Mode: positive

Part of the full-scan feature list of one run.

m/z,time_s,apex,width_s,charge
445.783,1069,1.2e2,2,-
416.779,1069,1.1e2,3,-
422.789,1069,1.1e2,3,-
104.009,1069,1.0e2,2,-
332.868,1070,1.2e2,3,-
195.993,1070,7.7e1,4,-
137.968,1070,7.6e1,5,-
290.854,1070,7.4e1,4,-
224.990,1070,6.6e1,3,-
170.968,1071,7.4e1,4,-
427.749,1071,5.4e1,3,-
190.977,1072,9.6e1,3,-
253.838,1072,4.5e1,5,-
277.860,1072,1.0e2,3,-
199.984,1072,6.1e1,5,-
163.993,1072,5.1e1,8,-
124.959,1072,3.3e1,13,-
130.010,1073,9.9e1,10,-
156.972,1073,9.6e1,14,-
145.933,1073,6.2e1,9,-
109.020,1073,4.8e1,5,-
312.877,1073,4.6e1,6,-
171.993,1073,1.1e2,4,-
112.962,1073,5.5e1,9,-
109.022,1073,4.8e1,12,-
110.521,1074,1.0e2,12,-
406.773,1074,4.9e1,4,-
165.987,1074,4.3e1,12,-
167.977,1074,3.6e1,11,-
404.791,1074,6.1e1,4,-
200.999,1074,5.3e1,11,-
453.771,1075,8.1e1,9,-
155.988,1075,7.8e1,6,-
288.884,1075,7.0e1,3,-
271.884,1075,6.2e1,8,-
102.016,1075,5.0e1,4,-
129.957,1075,4.8e1,11,-
171.995,1076,1.1e2,12,-
275.884,1076,1.1e2,12,-
183.986,1076,8.4e1,4,-
138.999,1076,5.7e1,4,-
256.890,1076,5.2e1,6,-
105.961,1076,4.6e1,11,-
398.751,1076,3.8e1,6,-
267.887,1076,3.4e1,9,-
408.779,1076,1.4e2,15,-
147.970,1076,1.2e2,15,1
169.979,1076,1.1e2,14,-
298.875,1076,5.1e1,6,-
180.994,1076,4.2e1,5,-
304.884,1077,1.2e2,7,-
494.793,1077,6.0e1,7,-
180.989,1077,5.5e1,8,-
328.888,1077,4.7e1,4,-
102.014,1077,5.7e1,14,-
131.973,1077,4.0e1,12,-
254.858,1078,7.0e1,13,-
406.780,1078,4.5e1,11,-
481.713,1078,5.1e1,6,-
138.994,1078,4.8e1,6,-
112.960,1078,4.7e1,4,-
256.874,1079,9.3e1,4,-
361.787,1079,4.1e1,8,-
259.890,1079,1.1e2,4,-
247.941,1079,6.7e1,16,-
125.963,1079,5.3e1,7,-
146.979,1079,5.3e1,10,-
285.890,1080,6.7e1,7,-
114.968,1080,1.3e2,21,-
286.886,1080,3.5e1,5,-
318.789,1081,7.6e1,13,-
480.704,1081,7.1e1,8,-
244.867,1081,4.6e1,10,-
361.793,1081,3.9e1,7,-
143.961,1081,7.5e1,28,-
145.930,1081,4.8e1,12,-
509.711,1082,4.9e1,8,-
158.002,1083,8.1e1,5,-
153.952,1083,7.0e1,7,-
263.863,1083,5.7e1,3,-
244.870,1083,5.6e1,9,-
112.959,1084,5.6e1,8,-
300.897,1084,4.9e1,4,-
176.975,1084,4.1e1,5,-
260.876,1085,3.9e1,4,-
140.957,1086,4.7e1,12,-
259.886,1087,6.6e1,6,-
276.894,1088,4.3e1,5,-
156.968,1089,3.8e1,13,-
130.008,1089,3.4e1,30,-
115.967,1090,5.8e1,6,-
115.970,1092,4.5e1,6,-
408.773,1092,4.4e1,6,-
363.783,1095,3.9e1,8,-
408.780,1096,3.5e1,10,-
145.934,1098,5.1e1,7,-
114.966,1101,4.7e1,3,-
111.970,1104,3.8e1,12,-
145.931,1107,4.8e1,9,-
128.951,1107,6.9e1,17,-
246.859,1107,6.4e1,3,-
128.950,1108,6.8e1,3,-
246.862,1110,5.7e1,4,-
139.964,1112,5.2e1,21,-
145.934,1112,5.0e1,5,-
258.884,1114,3.9e1,8,-
246.859,1114,5.1e1,4,-
146.938,1124,5.5e1,30,-
145.931,1125,5.8e1,11,-
186.957,1126,3.5e1,11,-
107.951,1129,4.3e1,32,-
128.950,1133,4.7e1,19,-
145.933,1137,5.4e1,7,-
130.970,1138,5.0e1,4,-
146.938,1142,5.6e1,15,-
100.933,1144,3.8e1,56,-
106.993,1145,3.7e1,9,-
145.930,1151,6.5e1,32,-
107.951,1157,4.6e1,9,-
